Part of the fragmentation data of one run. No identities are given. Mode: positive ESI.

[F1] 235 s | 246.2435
# over 70%
246.241
# 10 to 30%
176.081 / 224.123
# up to 10%
107.090 / 110.982 / 114.969 / 115.033 / 132.090 / 165.086 / 178.080 / 211.062 / 228.236 / 229.228 / 233.132

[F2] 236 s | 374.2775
# over 70%
355.264
# 10 to 30%
356.267
# up to 10%
133.101 / 145.101 / 159.117 / 213.164 / 245.153 / 337.253 / 374.277

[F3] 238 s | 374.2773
# over 70%
355.263
# 10 to 30%
213.163 / 356.268
# up to 10%
133.101 / 145.101 / 147.118 / 159.116 / 247.169 / 337.253 / 374.278

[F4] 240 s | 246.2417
# over 70%
246.245
# up to 10%
88.059 / 88.076 / 99.080 / 106.084 / 176.977 / 188.074 / 197.011 / 197.105 / 213.108 / 221.154 / 224.126 / 228.230 / 241.104

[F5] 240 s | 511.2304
# over 70%
413.265
# 10 to 30%
175.151 / 414.276 / 431.279
# up to 10%
145.100 / 147.115 / 171.077 / 205.158 / 247.165 / 322.687 / 341.651 / 407.336 / 418.158 / 481.250

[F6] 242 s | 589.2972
# over 70%
343.165
# 10 to 30%
344.169
# up to 10%
211.123 / 413.236 / 466.233 / 587.295

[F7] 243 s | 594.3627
# over 70%
343.165
# 30 to 70%
591.319
# 10 to 30%
344.170 / 592.320
# up to 10%
204.085 / 466.237 / 467.247 / 511.205

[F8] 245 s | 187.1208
# over 70%
187.122
# 10 to 30%
140.055
# up to 10%
84.956 / 98.987 / 113.962 / 123.013 / 129.973 / 134.012 / 138.030 / 158.927 / 163.109 / 174.055 / 181.955 / 184.023

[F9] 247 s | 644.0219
# over 70%
644.017
# 10 to 30%
547.003 / 641.265
# up to 10%
242.948 / 243.152 / 256.082 / 279.121 / 306.085 / 374.034 / 502.448 / 507.123 / 545.277 / 552.239 / 623.047

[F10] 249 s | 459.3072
# over 70%
459.305
# 10 to 30%
171.029 / 250.989
# up to 10%
144.103 / 165.091 / 183.006 / 203.186 / 215.110 / 321.182 / 333.401 / 361.077 / 371.700 / 385.185 / 413.250

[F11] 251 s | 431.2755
# over 70%
431.277
# 10 to 30%
315.685 / 355.266 / 356.281 / 413.314
# up to 10%
138.076 / 187.138 / 275.117 / 290.931 / 299.240 / 307.247 / 350.218 / 416.320 / 421.480

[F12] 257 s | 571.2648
# over 70%
571.258
# 10 to 30%
173.132 / 244.005 / 295.049 / 437.287 / 474.026 / 535.237 / 553.261 / 554.257
# up to 10%
185.133 / 192.102 / 277.113 / 422.007 / 509.250

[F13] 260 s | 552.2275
# over 70%
529.214
# 30 to 70%
395.229 / 413.235 / 511.200
# 10 to 30%
414.238 / 431.247 / 449.258 / 493.192 / 530.211 / 531.213
# up to 10%
245.088 / 269.112 / 341.140 / 432.253

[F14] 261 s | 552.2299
# over 70%
529.215
# 30 to 70%
413.237 / 511.206 / 530.222
# 10 to 30%
395.226 / 414.241 / 431.251 / 432.250 / 493.190 / 512.201 / 531.217
# up to 10%
269.105 / 396.223 / 552.227

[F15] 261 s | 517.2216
# over 70%
142.938
# 30 to 70%
517.225
# 10 to 30%
399.330 / 417.394 / 452.211 / 515.209
# up to 10%
86.096 / 179.032 / 184.120 / 273.207 / 389.716 / 479.171 / 508.265 / 515.292

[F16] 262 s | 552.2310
# over 70%
529.213
# 30 to 70%
413.238 / 511.204
# 10 to 30%
395.224 / 414.240 / 431.246 / 493.188 / 530.216
# up to 10%
323.156 / 449.260 / 494.193 / 512.205 / 513.207 / 531.209

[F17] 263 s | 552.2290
# over 70%
529.215
# 30 to 70%
413.238 / 431.249 / 511.206 / 530.216
# 10 to 30%
395.226 / 414.239 / 493.195 / 512.210
# up to 10%
396.227 / 415.238 / 432.253 / 494.197 / 531.211

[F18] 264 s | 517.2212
# over 70%
142.938
# 30 to 70%
517.220
# up to 10%
86.099 / 128.080 / 160.948 / 187.155 / 343.193 / 381.312 / 383.331 / 461.262 / 514.320 / 515.287

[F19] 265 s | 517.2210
# over 70%
142.939 / 517.215
# 10 to 30%
144.940 / 160.949 / 162.946 / 357.272
# up to 10%
144.080 / 169.105 / 188.145 / 202.167 / 337.166 / 420.352 / 435.261 / 497.240

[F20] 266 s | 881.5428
# over 70%
355.264 / 373.275
# 30 to 70%
374.276 / 409.297
# 10 to 30%
356.268 / 357.281 / 391.283 / 410.298
# up to 10%
147.116 / 159.115 / 337.253 / 375.286 / 392.291 / 784.583

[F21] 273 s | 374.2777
# over 70%
355.263
# 10 to 30%
356.267
# up to 10%
145.101 / 159.116 / 199.148 / 213.163 / 227.179 / 239.179 / 245.154 / 254.203 / 337.253 / 374.276

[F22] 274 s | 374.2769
# over 70%
355.263
# 30 to 70%
356.266
# 10 to 30%
239.180
# up to 10%
145.101 / 159.116 / 185.132 / 199.148 / 213.163 / 227.180 / 245.154 / 254.204 / 337.252 / 374.277

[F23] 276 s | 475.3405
# over 70%
475.336
# 10 to 30%
123.117 / 133.900 / 209.048 / 215.180 / 357.274
# up to 10%
180.104 / 228.153 / 309.119 / 361.009 / 404.929 / 438.168 / 446.096 / 458.288

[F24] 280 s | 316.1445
# over 70%
180.102
# 30 to 70%
149.060
# 10 to 30%
124.074 / 181.101 / 222.044 / 303.170
# up to 10%
79.883 / 105.034 / 176.097 / 178.062 / 190.115 / 240.052 / 258.060 / 282.149

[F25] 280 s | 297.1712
# over 70%
166.086 / 180.102
# 30 to 70%
126.091 / 235.129
# 10 to 30%
124.074 / 125.084 / 131.074 / 154.075 / 163.082 / 164.068 / 167.091 / 291.171
# up to 10%
181.105 / 265.159

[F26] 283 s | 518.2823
# over 70%
467.265
# 30 to 70%
413.232 / 431.244 / 468.276 / 495.263
# 10 to 30%
283.237 / 396.233 / 401.339 / 449.249 / 450.264 / 463.290 / 464.290 / 469.276 / 481.297

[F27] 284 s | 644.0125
# over 70%
644.013
# 10 to 30%
293.160 / 365.106 / 365.356 / 596.987
# up to 10%
139.116 / 181.105 / 184.150 / 354.010 / 408.130 / 454.662 / 498.209 / 567.174 / 578.983

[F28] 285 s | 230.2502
# over 70%
212.237 / 230.249
# 10 to 30%
213.243
# up to 10%
116.072 / 143.071 / 145.073 / 153.960 / 178.125 / 187.097 / 194.998 / 203.148 / 212.208 / 213.192 / 218.153

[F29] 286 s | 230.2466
# over 70%
212.236 / 230.247
# 10 to 30%
213.241
# up to 10%
213.219

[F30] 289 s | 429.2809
# over 70%
429.286
# 10 to 30%
95.086 / 413.312
# up to 10%
99.986 / 111.077 / 140.871 / 181.806 / 198.990 / 255.213 / 319.237 / 355.267 / 394.191 / 395.302 / 404.174

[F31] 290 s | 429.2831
# over 70%
429.283
# 30 to 70%
413.307
# 10 to 30%
173.133 / 253.189 / 254.209 / 257.188 / 367.302 / 383.298 / 412.291
# up to 10%
95.091 / 145.100 / 212.157 / 411.288 / 414.307

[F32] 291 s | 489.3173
# over 70%
489.320
# 10 to 30%
159.906 / 229.156 / 249.123 / 288.857 / 315.107 / 358.108 / 423.988 / 428.325 / 433.332 / 471.309 / 472.099
# up to 10%
335.775 / 431.019

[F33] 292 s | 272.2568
# over 70%
254.248
# 30 to 70%
272.257
# 10 to 30%
183.175
# up to 10%
96.088 / 106.085 / 110.097 / 138.977 / 146.105 / 189.046 / 206.979 / 240.155 / 255.251 / 256.265 / 262.147

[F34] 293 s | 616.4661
# over 70%
540.003
# 30 to 70%
204.976 / 245.936 / 246.920 / 247.930 / 269.935 / 287.950 / 288.938 / 291.943 / 331.955 / 413.980 / 455.985 / 475.998 / 558.026

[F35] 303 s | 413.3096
# over 70%
119.085
# 10 to 30%
135.080
# up to 10%
123.110 / 281.140

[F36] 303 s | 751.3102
# over 70%
437.196
# 30 to 70%
438.195
# 10 to 30%
337.100
# up to 10%
86.097 / 98.066 / 126.091 / 265.262 / 298.905 / 301.158 / 363.157 / 481.130 / 486.110 / 527.239 / 742.371

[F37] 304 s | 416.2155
# over 70%
119.085
# 10 to 30%
120.068 / 120.086 / 135.079 / 209.111 / 390.026
# up to 10%
147.128 / 175.146 / 189.010 / 259.097 / 277.214 / 293.241 / 373.101 / 392.934

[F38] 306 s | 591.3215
# over 70%
343.166
# 30 to 70%
591.320
# 10 to 30%
180.105 / 303.171 / 344.165 / 346.195 / 589.306
# up to 10%
164.066 / 181.104 / 280.022 / 299.138 / 466.235 / 497.037 / 550.370

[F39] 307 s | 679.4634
# over 70%
679.460
# 10 to 30%
538.536
# up to 10%
162.114 / 163.075 / 228.062 / 246.006 / 494.215 / 525.069 / 552.946 / 586.050 / 621.080 / 622.029 / 631.044 / 631.283

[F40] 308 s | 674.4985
# over 70%
117.090 / 131.067 / 243.146 / 282.085 / 486.240 / 545.238
# 30 to 70%
129.062 / 142.018 / 161.058 / 267.129 / 325.120 / 342.087 / 443.092 / 651.852

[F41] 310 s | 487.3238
# over 70%
162.112 / 487.323
# 10 to 30%
163.114 / 353.749 / 360.116 / 407.345 / 411.204 / 485.265 / 485.361
# up to 10%
177.162 / 191.105 / 358.677 / 399.076 / 465.110

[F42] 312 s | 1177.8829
# over 70%
357.279
# 30 to 70%
358.283 / 785.593 / 786.596
# 10 to 30%
375.290
# up to 10%
141.084 / 195.136 / 203.181 / 221.155 / 247.166 / 359.284 / 376.295 / 768.587 / 787.600

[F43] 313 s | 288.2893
# over 70%
270.279 / 288.292
# 30 to 70%
271.279
# 10 to 30%
240.268 / 252.265
# up to 10%
97.100 / 110.101 / 178.111 / 191.097 / 206.128 / 267.146 / 270.236 / 275.739 / 285.178

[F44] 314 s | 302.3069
# over 70%
302.306
# 10 to 30%
282.277 / 300.286
# up to 10%
79.054 / 84.961 / 88.076 / 97.102 / 109.095 / 135.114 / 205.048 / 211.101 / 215.067 / 265.961 / 283.286

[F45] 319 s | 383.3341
# over 70%
383.331
# 10 to 30%
149.135 / 201.164 / 215.186 / 381.238
# up to 10%
121.101 / 147.115 / 203.179 / 228.039 / 229.199 / 257.228 / 301.256 / 343.671 / 365.318

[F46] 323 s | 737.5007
# over 70%
737.502
# up to 10%
100.949 / 147.076 / 172.086 / 208.014 / 358.980 / 428.066 / 447.128 / 556.280 / 561.262 / 570.056 / 689.262 / 710.998 / 734.547

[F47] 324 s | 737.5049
# over 70%
737.499
# up to 10%
184.072 / 196.982 / 270.285 / 366.678 / 425.201 / 445.012 / 495.343 / 579.098 / 581.670 / 597.392 / 669.063 / 684.546 / 716.075

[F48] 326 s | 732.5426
# over 70%
117.091 / 732.542
# 30 to 70%
115.084 / 154.023 / 195.007 / 363.079 / 378.119 / 400.847 / 407.303 / 457.947 / 466.199 / 533.337 / 607.376 / 615.843

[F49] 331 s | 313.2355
# over 70%
313.235
# 10 to 30%
149.059
# up to 10%
105.034 / 139.117 / 141.067 / 141.089 / 151.075 / 167.073 / 208.966 / 217.203 / 229.060 / 233.132 / 249.182 / 290.173

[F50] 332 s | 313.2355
# over 70%
313.237
# 30 to 70%
149.060
# 10 to 30%
243.055
# up to 10%
85.064 / 115.995 / 147.114 / 173.132 / 187.111 / 210.924 / 226.043 / 230.141 / 235.980 / 285.956 / 292.155

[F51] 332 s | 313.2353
# over 70%
313.237
# 30 to 70%
149.060
# 10 to 30%
206.015
# up to 10%
91.055 / 137.059 / 150.060 / 221.231 / 246.967 / 252.130 / 255.064 / 270.899 / 283.079 / 296.223 / 303.912

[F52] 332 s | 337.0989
# over 70%
303.277 / 329.675
# 30 to 70%
162.111 / 194.900 / 195.127 / 208.100 / 210.894 / 229.076 / 239.082 / 246.920 / 296.024 / 307.704 / 330.920 / 335.313

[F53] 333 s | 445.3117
# over 70%
445.311
# 10 to 30%
160.119 / 277.153 / 316.055 / 425.001 / 437.182 / 443.328 / 443.375
# up to 10%
137.080 / 207.101 / 308.237 / 360.654 / 392.969 / 406.439

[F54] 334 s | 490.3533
# over 70%
490.352
# 10 to 30%
91.058 / 162.117 / 172.951 / 210.958 / 215.175 / 347.169 / 400.744 / 408.730 / 419.182 / 457.055
# up to 10%
139.076 / 149.137 / 438.254

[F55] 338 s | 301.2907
# over 70%
282.280
# 30 to 70%
284.294
# 10 to 30%
283.282
# up to 10%
95.084 / 252.270 / 254.287

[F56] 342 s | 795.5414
# over 70%
795.544
# up to 10%
156.989 / 239.097 / 247.033 / 248.932 / 495.210 / 538.542 / 589.127 / 611.380 / 691.598 / 757.016 / 786.374 / 792.997 / 793.529

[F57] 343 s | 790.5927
# over 70%
184.074
# 30 to 70%
117.090 / 120.083 / 246.132 / 256.977 / 297.126 / 334.178 / 367.332 / 476.227 / 497.027 / 532.181 / 695.859 / 708.082 / 787.750

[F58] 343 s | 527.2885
# over 70%
142.939
# 30 to 70%
341.306
# 10 to 30%
524.380 / 527.282
# up to 10%
125.089 / 210.117 / 235.139 / 275.030 / 308.210 / 314.025 / 404.114 / 458.256 / 524.270 / 525.354

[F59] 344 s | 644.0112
# over 70%
539.274 / 557.287 / 644.012
# 30 to 70%
558.289 / 598.310
# 10 to 30%
136.924 / 172.944 / 190.957 / 208.959 / 213.969 / 540.273 / 599.310 / 601.332 / 616.328

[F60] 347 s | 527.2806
# over 70%
142.938
# 30 to 70%
341.309
# 10 to 30%
137.005 / 160.948 / 339.290 / 340.292 / 342.301 / 353.312 / 509.300
# up to 10%
112.997 / 341.274 / 409.015 / 478.221 / 490.771

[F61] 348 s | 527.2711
# over 70%
142.939
# 10 to 30%
160.948 / 341.304 / 421.261
# up to 10%
86.099 / 245.051 / 294.055 / 342.312 / 422.274 / 434.661 / 451.142 / 466.114 / 508.307 / 525.344

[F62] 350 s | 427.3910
# over 70%
409.378
# 30 to 70%
145.135
# 10 to 30%
128.106 / 410.375 / 427.393
# up to 10%
111.023 / 129.104 / 137.136 / 146.137 / 367.363 / 369.003 / 392.315 / 409.334 / 410.312

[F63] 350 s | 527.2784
# over 70%
142.939
# 10 to 30%
160.947 / 341.304 / 421.279 / 527.272
# up to 10%
86.096 / 208.894 / 330.915 / 337.096 / 409.302 / 422.271 / 448.939 / 508.289 / 525.268

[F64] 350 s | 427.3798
# over 70%
145.134 / 409.382
# 30 to 70%
128.108 / 410.377 / 427.381
# 10 to 30%
86.097 / 109.988 / 145.062 / 149.094 / 162.118 / 367.657 / 378.143 / 407.081 / 411.382

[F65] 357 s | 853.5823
# over 70%
853.581
# up to 10%
117.064 / 191.036 / 239.240 / 283.026 / 325.115 / 355.226 / 413.146 / 425.272 / 524.835 / 565.815 / 652.481 / 666.259 / 850.990

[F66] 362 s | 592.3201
# over 70%
301.157
# 30 to 70%
180.101 / 343.162
# 10 to 30%
273.162 / 299.140 / 302.159 / 303.171 / 466.228
# up to 10%
213.140 / 243.150 / 287.149 / 304.183 / 344.174 / 467.228

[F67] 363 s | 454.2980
# over 70%
313.274
# 30 to 70%
454.295
# 10 to 30%
216.067 / 314.280 / 393.244 / 436.282
# up to 10%
282.280 / 285.240 / 366.261 / 437.278

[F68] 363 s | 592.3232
# over 70%
301.156
# 30 to 70%
303.169
# 10 to 30%
180.102 / 299.140 / 302.158 / 343.169
# up to 10%
124.077 / 181.104 / 304.177 / 344.175 / 466.234 / 467.245 / 589.291

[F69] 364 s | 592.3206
# over 70%
301.155
# 30 to 70%
180.103 / 303.172
# 10 to 30%
299.140 / 302.158 / 343.167 / 466.238 / 592.320
# up to 10%
273.156 / 300.141 / 301.095 / 304.171 / 344.167 / 535.656

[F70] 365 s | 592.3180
# over 70%
301.154
# 30 to 70%
180.101 / 303.171
# 10 to 30%
299.141 / 302.159 / 343.168 / 466.234 / 592.324
# up to 10%
259.146 / 300.141 / 304.174 / 344.172 / 467.240 / 589.294

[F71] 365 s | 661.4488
# over 70%
661.446
# 30 to 70%
229.157
# 10 to 30%
136.923 / 275.115 / 522.523 / 523.476 / 576.227 / 619.397 / 621.862
# up to 10%
389.090 / 389.167 / 389.196 / 475.326 / 520.179

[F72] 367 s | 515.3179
# over 70%
459.247 / 515.318
# 30 to 70%
104.105 / 460.260
# 10 to 30%
86.095 / 204.194 / 414.165 / 415.218
# up to 10%
146.980 / 182.015 / 272.223 / 276.178 / 313.281 / 447.957

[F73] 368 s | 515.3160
# over 70%
459.250 / 515.320
# 30 to 70%
104.107
# 10 to 30%
184.075 / 460.246 / 475.236
# up to 10%
146.982 / 286.123 / 313.256 / 313.275 / 366.009 / 415.238 / 461.189 / 485.761

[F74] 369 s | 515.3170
# over 70%
459.249 / 515.317
# 30 to 70%
104.106
# 10 to 30%
86.096 / 146.981 / 258.039 / 313.275 / 460.246
# up to 10%
104.089 / 204.065 / 216.980 / 314.279 / 415.219 / 475.271

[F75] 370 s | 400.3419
# over 70%
400.340
# 10 to 30%
85.029 / 144.105 / 341.261 / 366.985 / 398.315
# up to 10%
83.086 / 163.104 / 264.284 / 296.972 / 318.977 / 359.285 / 376.999 / 387.014

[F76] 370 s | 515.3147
# over 70%
459.247
# 30 to 70%
104.105 / 515.318
# 10 to 30%
105.110 / 146.982 / 313.270 / 460.250 / 478.327
# up to 10%
162.948 / 180.953 / 184.072 / 219.066 / 314.277 / 513.310

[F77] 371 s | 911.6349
# over 70%
911.627
# 10 to 30%
104.110 / 184.075
# up to 10%
185.042 / 408.097 / 437.308 / 441.004 / 496.334 / 518.326 / 534.303 / 537.099 / 613.240 / 889.027 / 903.931

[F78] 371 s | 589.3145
# over 70%
299.139 / 301.153
# 30 to 70%
180.103 / 303.173 / 343.168
# 10 to 30%
104.107 / 300.138 / 302.158 / 342.199 / 344.166 / 464.211 / 465.204 / 466.233 / 589.306

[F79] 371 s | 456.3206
# over 70%
313.276
# 30 to 70%
454.291
# 10 to 30%
165.090 / 217.071 / 282.275 / 314.275 / 393.248 / 436.283
# up to 10%
175.128 / 177.124 / 210.145 / 303.173 / 313.194 / 385.136

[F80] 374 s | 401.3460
# over 70%
85.028 / 401.347
# 10 to 30%
117.000 / 127.115 / 135.120 / 144.108 / 191.110 / 224.008 / 225.141 / 235.122 / 309.256 / 341.276 / 399.319
# up to 10%
122.094

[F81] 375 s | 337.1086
# over 70%
337.105
# up to 10%
91.039 / 123.081 / 169.107 / 201.971 / 206.926 / 280.072 / 283.059 / 295.165 / 301.154 / 314.866 / 315.698 / 319.313 / 329.046

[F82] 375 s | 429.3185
# over 70%
429.319
# up to 10%
106.050 / 135.069 / 151.072 / 224.970 / 238.053 / 297.131 / 298.266 / 326.267 / 395.296 / 411.320 / 413.301 / 425.001 / 427.286

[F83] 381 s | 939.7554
# over 70%
639.488
# 30 to 70%
339.222 / 357.231 / 640.491
# 10 to 30%
345.242 / 375.243
# up to 10%
321.211 / 340.226 / 358.234 / 641.496

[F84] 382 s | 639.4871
# over 70%
339.221 / 357.232 / 639.485
# 10 to 30%
340.224 / 358.230 / 375.244
# up to 10%
321.206 / 337.102 / 376.247 / 380.257

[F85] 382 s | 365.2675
# over 70%
365.267
# up to 10%
133.082 / 138.925 / 157.097 / 167.022 / 172.959 / 173.121 / 222.125 / 308.184 / 323.169 / 323.212 / 324.254 / 345.335 / 363.342

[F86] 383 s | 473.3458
# over 70%
473.347
# 10 to 30%
140.069
# up to 10%
86.097 / 97.029 / 157.016 / 179.077 / 265.260 / 293.213 / 299.265 / 312.661 / 324.267 / 358.138 / 409.308 / 470.735

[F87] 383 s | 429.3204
# over 70%
429.320
# 10 to 30%
427.363
# up to 10%
85.027 / 279.125 / 313.198 / 317.984 / 345.232 / 354.168 / 358.240 / 384.235 / 389.232 / 413.288 / 426.359 / 427.267

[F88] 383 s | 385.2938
# over 70%
385.293
# 10 to 30%
121.101 / 357.232 / 367.335 / 375.239
# up to 10%
82.945 / 123.118 / 146.166 / 195.096 / 337.240 / 339.218 / 363.239 / 369.456 / 379.241

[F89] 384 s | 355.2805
# over 70%
355.282
# 10 to 30%
75.025 / 149.132 / 239.235
# up to 10%
95.087 / 189.167 / 215.099 / 217.170 / 289.006 / 295.128 / 309.884 / 337.202 / 338.342 / 353.216

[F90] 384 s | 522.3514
# over 70%
184.075 / 522.355
# 10 to 30%
104.108 / 125.000
# up to 10%
97.099 / 142.028 / 204.008 / 240.238 / 339.262 / 339.289 / 342.308 / 463.240 / 513.081 / 519.330

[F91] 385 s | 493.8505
# over 70%
184.073
# 10 to 30%
104.109 / 166.066 / 185.075
# up to 10%
124.996 / 170.992 / 189.191 / 219.078 / 313.271 / 314.277 / 353.301 / 373.215 / 377.231 / 491.338

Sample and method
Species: Homo sapiens
MS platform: impact
This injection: extract: ethanol-water (9:1); time: day 0; method: C18 reverse phase, ESI positive, Maxis Impact HD; material: feces; clinical group: healthy
Title: Malawi Legume Study
